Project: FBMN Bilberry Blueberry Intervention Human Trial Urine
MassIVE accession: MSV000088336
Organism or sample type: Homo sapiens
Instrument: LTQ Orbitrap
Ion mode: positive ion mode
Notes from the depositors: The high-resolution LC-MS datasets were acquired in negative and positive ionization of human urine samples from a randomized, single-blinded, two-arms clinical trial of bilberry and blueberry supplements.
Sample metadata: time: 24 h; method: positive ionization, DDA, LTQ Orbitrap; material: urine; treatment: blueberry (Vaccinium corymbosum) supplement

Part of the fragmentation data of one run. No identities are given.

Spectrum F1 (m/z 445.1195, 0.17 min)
peak_mz  Height (%)
131.9314  12
132.0504  13
197.0764  11
197.1528  13
197.2489  11
200.0290  17
325.8909  12
340.9282  42
342.8814  14
429.0885  100

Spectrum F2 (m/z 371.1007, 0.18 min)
peak_mz  Height (%)
94.8769  14
131.9373  17
197.0699  18
197.1473  17
197.2436  14
200.0278  19
270.1765  19
340.9407  52
352.8818  17
355.0697  100

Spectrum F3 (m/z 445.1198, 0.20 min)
peak_mz  Height (%)
197.0745  11
197.1505  15
197.1944  12
200.0290  14
270.1694  14
340.9492  40
341.0211  11
342.8700  12
352.8743  11
429.0882  100

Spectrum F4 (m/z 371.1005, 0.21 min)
peak_mz  Height (%)
131.9264  12
131.9705  12
197.0496  11
197.1276  16
197.2210  12
200.0287  17
325.8445  11
340.9452  42
342.8875  17
355.0693  100

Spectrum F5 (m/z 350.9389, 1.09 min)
peak_mz  Height (%)
142.9480  6
158.9122  53
197.0936  6
200.0271  6
230.9899  20
231.0841  10
252.9717  100
291.0117  7
307.0414  12
340.9611  20

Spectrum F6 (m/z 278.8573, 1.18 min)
peak_mz  Height (%)
70.9199  8
70.9368  11
70.9452  9
70.9725  10
70.9845  7
71.0023  7
158.9119  13
180.8941  100
260.8687  11
270.1891  7

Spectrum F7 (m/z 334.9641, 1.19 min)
peak_mz  Height (%)
120.0690  7
131.9173  7
131.9718  5
142.9385  11
197.0484  5
197.1691  5
200.0246  8
215.0158  61
236.9976  100
270.1542  6

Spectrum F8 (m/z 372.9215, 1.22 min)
peak_mz  Height (%)
131.9137  10
180.8941  100
197.0551  11
197.2081  17
200.0230  14
270.1446  13
274.9534  55
340.9280  32
352.8380  11
354.9111  16

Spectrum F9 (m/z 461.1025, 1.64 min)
peak_mz  Height (%)
152.0316  8
193.0818  8
197.1122  4
237.0720  12
242.0455  60
283.0963  12
327.0855  7
340.8903  10
371.0753  100
403.0481  7

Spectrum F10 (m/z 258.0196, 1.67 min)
peak_mz  Height (%)
70.9519  15
70.9554  10
70.9975  11
71.0173  14
71.0349  9
168.0054  100
168.0608  9
199.9779  15
240.0493  37
240.0861  14

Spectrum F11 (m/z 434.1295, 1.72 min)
peak_mz  Height (%)
131.9617  6
197.2433  7
200.0226  7
240.0860  24
258.0966  100
270.1769  7
340.9100  20
342.8878  6
352.8814  6
416.0945  11

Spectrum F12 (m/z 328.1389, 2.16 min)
peak_mz  Height (%)
120.0767  9
131.9850  8
132.0814  7
197.0349  8
197.0565  11
197.1394  10
197.2002  8
200.0238  11
270.1700  12
310.1279  100

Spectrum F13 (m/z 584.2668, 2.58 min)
peak_mz  Height (%)
197.0782  12
204.0869  23
219.1338  20
270.1702  13
340.9247  35
352.8753  12
366.1395  100
422.2132  67
466.6958  16
571.5980  20

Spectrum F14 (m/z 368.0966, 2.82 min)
peak_mz  Height (%)
131.9287  6
132.0356  6
197.0374  7
197.0693  6
197.1899  9
200.0227  8
206.0447  100
270.1796  7
340.9049  22
342.8649  6

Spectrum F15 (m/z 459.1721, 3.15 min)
peak_mz  Height (%)
131.9153  8
197.0916  46
197.1107  7
200.0254  8
270.1818  7
326.1341  100
340.8907  20
342.8759  7
352.8910  8
441.1612  21

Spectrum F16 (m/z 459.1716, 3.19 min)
peak_mz  Height (%)
132.0168  8
197.0265  10
197.0924  35
197.2259  8
200.0268  10
283.0757  13
326.1342  100
340.8771  30
342.8707  8
441.1624  17

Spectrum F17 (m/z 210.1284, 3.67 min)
peak_mz  Height (%)
191.0891  26
192.0953  100
193.1016  48

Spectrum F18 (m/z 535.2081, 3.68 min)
peak_mz  Height (%)
191.0891  8
192.0953  26
193.1016  12
210.1283  100
340.9595  2

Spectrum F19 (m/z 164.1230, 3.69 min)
peak_mz  Height (%)
70.9398  7
70.9618  7
122.0266  53
133.0838  7
134.0904  10
136.1057  78
137.1120  100
145.0839  13
146.0267  19
146.0906  13

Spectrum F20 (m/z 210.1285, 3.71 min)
peak_mz  Height (%)
191.0890  25
192.0953  100
193.1015  48

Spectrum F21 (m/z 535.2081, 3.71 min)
peak_mz  Height (%)
191.0893  7
192.0953  28
193.1014  13
197.1320  5
200.0275  5
210.1283  100
270.2318  3
340.9590  12
342.8804  4
466.6966  6

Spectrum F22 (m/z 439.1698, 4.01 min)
peak_mz  Height (%)
120.0687  7
131.9184  5
131.9410  6
197.2045  6
200.0256  8
263.0526  57
263.1387  100
270.1543  9
340.9288  21
352.8553  7

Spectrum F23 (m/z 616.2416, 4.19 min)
peak_mz  Height (%)
197.1771  18
255.1740  32
270.1248  18
301.1796  39
340.9362  49
422.1983  42
440.2103  100
466.6988  21
527.1937  40
571.5040  32

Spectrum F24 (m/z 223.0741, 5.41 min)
peak_mz  Height (%)
70.9199  4
70.9438  3
70.9488  3
70.9773  3
163.0384  7
163.0749  25
177.0907  15
205.0854  100
205.1236  4
206.0475  6

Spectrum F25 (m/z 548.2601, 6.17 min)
peak_mz  Height (%)
197.0212  17
197.0976  20
200.0309  19
270.1368  15
340.9216  50
342.8750  16
372.2156  14
466.6891  18
502.2547  100
530.2524  15

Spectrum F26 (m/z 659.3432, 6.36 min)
peak_mz  Height (%)
197.2348  15
200.0289  13
270.1949  11
340.9742  36
342.8727  13
352.9053  13
431.2318  100
466.6927  18
528.2462  39
571.6445  24

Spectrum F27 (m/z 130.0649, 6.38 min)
peak_mz  Height (%)
70.9257  8
70.9416  14
70.9458  13
70.9552  9
70.9681  9
70.9732  9
70.9768  10
71.0072  12
71.0245  9
84.0440  100

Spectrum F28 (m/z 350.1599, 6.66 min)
peak_mz  Height (%)
94.8748  8
120.0753  12
131.9474  8
200.0271  9
207.0658  13
270.1692  9
272.2083  10
291.0856  21
332.2297  100
340.9338  27

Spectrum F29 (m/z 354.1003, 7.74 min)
peak_mz  Height (%)
197.1819  7
200.0262  7
266.9987  9
275.1469  100
285.0092  16
319.2421  9
337.2528  23
338.2553  8
340.9136  16
342.8681  6

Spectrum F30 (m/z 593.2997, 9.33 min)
peak_mz  Height (%)
200.0270  17
270.1636  17
340.9453  41
342.8717  16
352.8629  14
392.1994  100
436.1888  27
466.6917  20
548.2404  52
571.5851  28

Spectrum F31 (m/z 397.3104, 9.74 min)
peak_mz  Height (%)
120.0728  6
197.1071  6
197.2256  5
200.0283  6
270.1636  6
335.2189  100
340.9748  16
342.8876  6
352.8672  6
379.3143  11

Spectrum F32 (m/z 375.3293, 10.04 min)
peak_mz  Height (%)
131.9345  3
197.0738  5
197.1349  5
197.1988  4
200.0304  5
211.2055  22
270.1395  3
313.2369  100
340.9871  13
342.8742  4

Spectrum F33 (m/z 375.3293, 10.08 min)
peak_mz  Height (%)
131.9340  5
197.0318  5
197.0543  5
197.0729  5
200.0303  5
211.2050  27
313.2369  100
340.9794  15
342.8747  6
352.8225  4

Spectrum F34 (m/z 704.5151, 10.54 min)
peak_mz  Height (%)
197.1018  14
197.1761  11
200.0291  13
270.1536  15
341.0280  35
352.8528  13
466.6674  17
571.5626  25
672.0015  24
687.4873  100

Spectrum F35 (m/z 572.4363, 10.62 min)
peak_mz  Height (%)
197.1182  11
200.0298  9
270.1598  10
273.2418  8
341.0409  24
342.8745  8
352.8600  9
466.6862  12
474.9202  9
555.4095  100

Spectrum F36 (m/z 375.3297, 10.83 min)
peak_mz  Height (%)
120.0731  12
131.9830  16
197.0287  13
197.1150  12
197.1804  13
200.0303  17
211.2061  23
270.1719  12
313.2368  100
341.0089  44

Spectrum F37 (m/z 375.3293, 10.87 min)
peak_mz  Height (%)
120.0630  15
131.9093  12
197.1566  13
200.0314  15
211.2063  22
270.1421  17
313.2372  100
341.0026  42
342.8938  15
352.8361  16

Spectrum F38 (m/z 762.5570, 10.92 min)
peak_mz  Height (%)
197.0066  13
200.0312  18
270.1476  17
341.0241  46
352.8440  15
409.2159  13
466.7128  22
571.5443  29
672.0637  32
745.5297  100

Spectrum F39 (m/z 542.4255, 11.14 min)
peak_mz  Height (%)
197.1185  10
197.1655  9
200.0313  12
341.0117  37
342.8847  10
353.1613  11
466.6984  17
474.9409  9
480.7017  20
525.3990  100

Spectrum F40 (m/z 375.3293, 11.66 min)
peak_mz  Height (%)
120.0599  13
197.0303  14
197.1481  16
200.0280  13
211.2045  15
270.1331  15
313.2370  100
341.0232  48
342.8903  16
352.8281  18
